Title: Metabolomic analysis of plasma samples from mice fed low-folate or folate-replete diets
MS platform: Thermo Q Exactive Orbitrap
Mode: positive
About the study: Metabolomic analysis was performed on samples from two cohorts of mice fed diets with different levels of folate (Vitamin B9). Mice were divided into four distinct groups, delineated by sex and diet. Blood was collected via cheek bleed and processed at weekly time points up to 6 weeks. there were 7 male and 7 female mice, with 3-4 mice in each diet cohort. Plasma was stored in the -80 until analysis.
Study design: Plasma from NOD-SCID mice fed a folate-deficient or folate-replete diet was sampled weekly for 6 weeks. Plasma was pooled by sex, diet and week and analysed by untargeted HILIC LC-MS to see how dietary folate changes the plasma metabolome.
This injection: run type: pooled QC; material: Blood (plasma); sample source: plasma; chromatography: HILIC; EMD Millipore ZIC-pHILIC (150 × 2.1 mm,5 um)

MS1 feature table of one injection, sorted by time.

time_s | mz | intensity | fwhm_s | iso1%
1075 | 771.782 | 1.6e5 | 22 | -
1075 | 137.106 | 1.4e5 | 206 | -
1075 | 74.068 | 1.3e5 | 326 | -
1075 | 729.792 | 1.2e5 | 23 | -
1075 | 932.700 | 1.1e5 | 25 | -
1075 | 150.121 | 9.7e4 | 112 | -
1075 | 208.002 | 8.9e4 | 7 | -
1075 | 815.746 | 8.3e4 | 9 | -
1075 | 773.754 | 7.1e4 | 7 | -
1076 | 954.681 | 2.3e5 | 23 | -
1076 | 634.819 | 2.0e5 | 17 | -
1076 | 561.828 | 1.8e5 | 28 | -
1076 | 208.191 | 1.5e5 | 62 | -
1076 | 709.782 | 1.2e5 | 25 | -
1077 | 654.828 | 4.3e5 | 21 | -
1077 | 212.936 | 3.4e5 | 15 | -
1077 | 413.266 | 1.4e5 | 32 | -
1077 | 103.955 | 1.3e5 | 161 | -
1077 | 219.174 | 1.2e5 | 288 | -
1077 | 286.928 | 1.1e5 | 17 | -
1077 | 917.765 | 1.1e5 | 26 | -
1077 | 118.094 | 1.1e5 | 340 | -
1077 | 884.792 | 9.6e4 | 23 | -
1077 | 793.764 | 8.0e4 | 12 | -
1078 | 420.867 | 5.7e5 | 14 | -
1078 | 194.115 | 4.5e5 | 31 | -
1078 | 764.737 | 4.2e5 | 28 | -
1078 | 256.059 | 3.8e5 | 25 | -
1078 | 158.087 | 2.8e5 | 23 | -
1078 | 625.786 | 2.8e5 | 25 | -
1078 | 435.855 | 2.2e5 | 17 | -
1078 | 623.828 | 1.9e5 | 20 | -
1078 | 594.802 | 1.8e5 | 28 | -
1078 | 180.964 | 1.7e5 | 29 | -
1078 | 802.782 | 1.6e5 | 25 | -
1078 | 837.719 | 1.5e5 | 25 | -
1078 | 656.801 | 1.4e5 | 27 | -
1078 | 235.128 | 1.4e5 | 16 | -
1078 | 169.980 | 1.2e5 | 16 | -
1078 | 685.828 | 1.1e5 | 22 | -
1078 | 308.885 | 1.0e5 | 16 | -
1078 | 477.846 | 1.0e5 | 21 | -
1078 | 172.153 | 1.0e5 | 199 | -
1078 | 84.964 | 9.7e4 | 9 | -
1078 | 226.936 | 9.3e4 | 14 | -
1078 | 292.908 | 9.0e4 | 13 | -
1078 | 249.185 | 8.8e4 | 184 | -
1080 | 614.810 | 6.1e5 | 22 | -
1080 | 354.895 | 5.4e5 | 13 | -
1080 | 636.792 | 5.0e5 | 22 | -
1080 | 676.810 | 4.6e5 | 19 | -
1080 | 678.768 | 2.8e5 | 25 | -
1080 | 398.884 | 2.8e5 | 14 | -
1080 | 541.820 | 2.8e5 | 28 | -
1080 | 760.791 | 2.7e5 | 21 | -
1080 | 548.865 | 2.6e5 | 15 | -
1080 | 539.847 | 1.9e5 | 19 | -
1080 | 317.997 | 1.8e5 | 19 | -
1080 | 645.810 | 1.6e5 | 26 | -
1080 | 800.810 | 1.5e5 | 21 | -
1080 | 497.855 | 1.5e5 | 20 | -
1080 | 848.718 | 1.5e5 | 23 | -
1080 | 813.774 | 1.4e5 | 23 | -
1080 | 791.792 | 1.3e5 | 28 | -
1080 | 959.755 | 1.3e5 | 21 | -
1080 | 968.773 | 1.2e5 | 10 | -
1080 | 191.169 | 6.7e4 | 9 | -
1081 | 171.099 | 5.7e5 | 22 | -
1081 | 711.755 | 3.2e5 | 25 | -
1081 | 632.846 | 3.0e5 | 15 | -
1081 | 499.828 | 2.8e5 | 27 | -
1081 | 738.810 | 2.3e5 | 25 | -
1081 | 742.756 | 2.2e5 | 20 | -
1081 | 782.773 | 2.1e5 | 26 | -
1081 | 583.810 | 2.0e5 | 20 | -
1081 | 581.837 | 1.9e5 | 22 | -
1081 | 718.801 | 1.8e5 | 13 | -
1081 | 826.738 | 1.8e5 | 26 | -
1081 | 740.782 | 1.5e5 | 25 | -
1081 | 817.720 | 1.5e5 | 28 | -
1081 | 135.107 | 1.4e5 | 92 | -
1081 | 612.837 | 1.2e5 | 16 | -
1081 | 84.044 | 9.8e4 | 245 | -
1081 | 115.075 | 9.5e4 | 86 | -
1081 | 135.060 | 7.4e4 | 121 | -
1082 | 698.765 | 2.5e5 | 23 | -
1082 | 906.775 | 2.3e5 | 25 | -
1082 | 128.937 | 2.1e5 | 8 | -
1082 | 665.820 | 1.9e5 | 25 | -
1082 | 696.819 | 1.8e5 | 20 | -
1082 | 550.838 | 1.8e5 | 31 | -
1082 | 253.059 | 1.7e5 | 27 | -
1082 | 855.763 | 1.7e5 | 25 | -
1082 | 519.839 | 1.6e5 | 28 | -
1082 | 128.970 | 1.3e5 | 13 | -
1082 | 601.847 | 1.2e5 | 17 | -
1082 | 331.002 | 8.9e4 | 121 | -
1082 | 193.081 | 8.9e4 | 13 | -
1082 | 795.736 | 7.8e4 | 14 | -
1082 | 140.118 | 7.4e4 | 13 | -
1083 | 570.846 | 5.5e5 | 17 | -
1083 | 128.991 | 4.9e5 | 14 | -
1083 | 296.051 | 4.8e5 | 22 | -
1083 | 698.791 | 3.4e5 | 22 | -
1083 | 928.757 | 3.1e5 | 6 | -
1083 | 720.774 | 3.0e5 | 17 | -
1083 | 202.180 | 2.9e5 | 311 | -
1083 | 603.820 | 2.6e5 | 6 | -
1083 | 466.841 | 2.2e5 | 28 | -
1083 | 716.828 | 2.0e5 | 16 | -
1083 | 393.864 | 1.9e5 | 22 | -
1083 | 526.883 | 1.8e5 | 15 | -
1083 | 667.792 | 1.7e5 | 18 | -
1083 | 780.800 | 1.7e5 | 29 | -
1083 | 413.860 | 1.6e5 | 14 | -
1083 | 362.023 | 1.5e5 | 25 | -
1083 | 950.737 | 1.3e5 | 28 | -
1083 | 886.764 | 1.2e5 | 28 | -
1083 | 897.757 | 1.1e5 | 21 | -
1083 | 908.746 | 1.1e5 | 26 | -
1083 | 219.195 | 1.1e5 | 18 | -
1083 | 208.002 | 1.0e5 | 8 | -
1083 | 319.903 | 8.1e4 | 7 | -
1083 | 135.143 | 7.0e4 | 124 | -
1084 | 128.993 | 4.4e5 | 15 | -
1084 | 822.792 | 3.4e5 | 17 | -
1084 | 844.772 | 2.2e5 | 28 | -
1084 | 572.805 | 1.4e5 | 26 | -
1084 | 749.800 | 1.3e5 | 26 | -
1084 | 659.777 | 7.3e4 | 11 | -
1085 | 835.754 | 1.8e5 | 10 | -
1085 | 875.774 | 1.6e5 | 27 | -
1085 | 156.138 | 9.3e4 | 116 | -
1087 | 236.073 | 4.2e5 | 182 | -
1087 | 804.756 | 2.2e5 | 27 | -
1087 | 140.972 | 2.1e5 | 29 | -
1087 | 136.022 | 1.7e5 | 514 | -
1087 | 214.029 | 1.5e5 | 22 | -
1087 | 135.096 | 1.2e5 | 15 | -
1087 | 190.050 | 6.8e4 | 26 | -
1087 | 519.823 | 6.6e4 | 7 | -
1087 | 144.993 | 6.3e4 | 7 | -
1087 | 237.196 | 5.8e4 | 9 | -
1088 | 833.782 | 1.5e5 | 27 | -
1090 | 870.700 | 1.7e5 | 27 | -
1091 | 612.837 | 1.2e5 | 6 | -
1092 | 447.347 | 9.5e4 | 38 | -
1094 | 113.071 | 1.0e5 | 285 | -
1095 | 212.084 | 1.5e5 | 17 | -
1095 | 182.949 | 9.1e4 | 29 | -
1095 | 158.118 | 7.1e4 | 74 | -
1096 | 228.007 | 3.8e5 | 25 | -
1097 | 364.900 | 3.2e5 | 14 | -
1097 | 642.800 | 1.2e5 | 13 | -
1097 | 576.829 | 1.0e5 | 10 | -
1097 | 597.806 | 7.1e4 | 8 | -
1098 | 258.936 | 5.6e5 | 16 | -
1098 | 324.908 | 4.4e5 | 14 | -
1098 | 430.872 | 3.0e5 | 13 | -
1098 | 470.865 | 2.1e5 | 13 | -
1098 | 192.965 | 1.8e5 | 16 | -
1098 | 536.837 | 1.7e5 | 13 | -
1098 | 650.788 | 9.3e4 | 8 | -
1098 | 97.040 | 8.6e4 | 116 | -
1098 | 408.890 | 8.0e4 | 6 | -
1098 | 520.863 | 6.1e4 | 6 | -
1098 | 151.097 | 5.8e4 | 14 | -
1100 | 112.980 | 5.6e5 | 18 | -
1100 | 152.972 | 9.5e4 | 18 | -
1101 | 568.784 | 1.5e5 | 16 | -
1101 | 242.963 | 1.2e5 | 13 | -
1101 | 608.777 | 1.1e5 | 14 | -
1101 | 674.747 | 1.1e5 | 12 | -
1101 | 348.927 | 9.1e4 | 11 | -
1101 | 440.838 | 7.7e4 | 15 | -
1101 | 178.123 | 6.7e4 | 109 | -
1101 | 141.091 | 5.5e4 | 11 | -
1102 | 250.892 | 5.2e5 | 46 | -
1102 | 462.820 | 2.2e5 | 16 | -
1102 | 184.920 | 2.1e5 | 45 | -
1102 | 414.899 | 8.9e4 | 11 | -
1102 | 272.033 | 8.0e4 | 16 | -
1102 | 524.821 | 7.9e4 | 8 | -
1102 | 308.934 | 7.3e4 | 7 | -
1102 | 334.874 | 6.9e4 | 14 | -
1102 | 418.856 | 6.6e4 | 11 | -
1102 | 454.891 | 6.1e4 | 7 | -
1103 | 396.848 | 3.4e5 | 19 | -
1103 | 141.110 | 7.4e4 | 15 | -
1104 | 94.930 | 4.5e5 | 6 | -
1104 | 356.856 | 4.4e5 | 30 | -
1104 | 78.956 | 3.4e5 | 22 | -
1104 | 502.813 | 1.8e5 | 18 | -
1104 | 457.271 | 6.9e4 | 36 | -
1104 | 125.090 | 6.1e4 | 45 | -
1106 | 146.926 | 3.1e5 | 39 | -
1106 | 478.794 | 2.2e5 | 22 | -
1106 | 138.919 | 1.3e5 | 24 | -
1106 | 584.758 | 1.2e5 | 16 | -
1106 | 210.089 | 1.2e5 | 30 | -
